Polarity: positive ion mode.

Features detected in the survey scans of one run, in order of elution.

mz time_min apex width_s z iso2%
496.498 16.07 2.2e1 12 - -
544.484 16.07 1.8e1 5 - -
100.016 16.07 1.8e1 18 - -
480.456 16.07 1.4e1 5 - -
662.663 16.08 3.7e1 5 - -
676.675 16.08 2.9e1 7 - -
546.507 16.08 2.5e1 5 1 -
101.514 16.08 1.4e1 7 - -
518.476 16.08 1.3e1 3 - -
114.094 16.08 5.1e0 4 - -
623.650 16.08 2.6e1 6 - -
519.470 16.08 9.1e0 3 - -
184.993 16.09 4.3e1 8 - -
595.605 16.09 3.8e1 14 - -
549.534 16.09 2.3e1 5 - -
284.925 16.09 2.0e1 4 - -
149.940 16.09 7.1e0 4 - -
215.129 16.10 1.3e1 5 - -
440.447 16.10 6.1e0 6 - -
650.674 16.11 4.3e1 9 - -
495.478 16.11 1.0e1 5 - -
115.969 16.11 9.1e0 5 - -
500.421 16.11 5.1e0 4 - -
536.533 16.12 3.3e1 6 - -
715.214 16.12 2.0e1 4 - -
157.088 16.12 1.2e1 6 - -
562.545 16.13 4.4e1 11 - -
596.611 16.13 4.0e1 6 - -
644.631 16.13 3.1e1 8 - -
574.558 16.13 3.1e1 4 - -
603.575 16.13 3.0e1 8 - -
674.684 16.13 3.0e1 16 - -
686.657 16.13 2.8e1 3 - -
586.531 16.13 2.5e1 6 - -
484.503 16.13 2.1e1 6 - -
217.115 16.13 1.7e1 7 - -
114.018 16.13 8.1e0 6 - -
579.582 16.13 4.3e1 3 - -
662.674 16.13 4.0e1 7 - -
651.681 16.13 1.9e1 5 - -
710.662 16.13 1.4e1 3 - -
563.538 16.14 3.7e1 3 - -
524.521 16.14 3.4e1 3 - -
619.599 16.14 2.7e1 3 - -
665.679 16.14 2.6e1 4 - -
546.515 16.14 2.4e1 6 - -
670.632 16.14 2.4e1 12 - -
391.299 16.14 1.6e1 3 - -
139.997 16.16 4.3e1 4 - -
593.586 16.16 3.6e1 10 - -
577.554 16.16 2.5e1 3 - -
105.959 16.16 1.6e1 7 - -
101.012 16.16 1.3e1 4 - -
721.722 16.16 1.0e1 5 - -
676.688 16.17 3.0e1 5 - -
575.545 16.17 2.5e1 6 - -
182.200 16.17 2.5e1 11 - -
223.993 16.17 2.1e1 6 - -
721.592 16.17 1.9e1 3 - -
482.474 16.17 1.7e1 3 - -
171.162 16.17 9.1e0 6 - -
115.966 16.17 8.1e0 3 - -
319.317 16.18 3.1e1 4 - -
617.603 16.18 2.3e1 6 - -
611.652 16.18 1.9e1 3 - -
625.633 16.18 1.6e1 5 - -
762.678 16.18 7.1e0 4 - -
510.507 16.18 3.2e1 7 - -
539.547 16.18 2.8e1 5 - -
666.671 16.18 2.7e1 5 - -
186.992 16.18 1.8e1 4 - -
737.754 16.18 5.1e0 4 - -
538.543 16.19 4.1e1 6 - -
607.603 16.19 3.8e1 11 - -
624.660 16.19 3.7e1 4 - -
623.641 16.19 3.2e1 5 - -
661.648 16.19 2.4e1 3 - -
542.581 16.19 2.0e1 3 - -
149.029 16.19 1.3e1 3 - -
628.580 16.20 3.0e1 5 - -
583.601 16.20 2.4e1 3 - -
572.523 16.20 2.3e1 3 - -
113.021 16.20 2.0e1 8 - -
544.502 16.20 1.6e1 4 - -
136.030 16.20 1.1e1 6 - -
929.232 16.20 6.1e0 3 - -
536.534 16.21 4.4e1 9 - -
650.667 16.21 3.7e1 8 - -
690.698 16.21 3.5e1 5 - -
141.965 16.21 3.3e1 12 - -
145.969 16.21 1.6e1 3 - -
518.473 16.21 1.5e1 5 - -
171.157 16.21 1.3e1 3 - -
243.897 16.22 3.5e1 6 - -
591.573 16.22 3.4e1 5 - -
103.962 16.22 2.8e1 11 - -
355.283 16.22 1.0e1 5 - -
610.637 16.23 3.9e1 4 - -
619.612 16.23 2.6e1 4 - -
506.481 16.23 1.7e1 3 - -
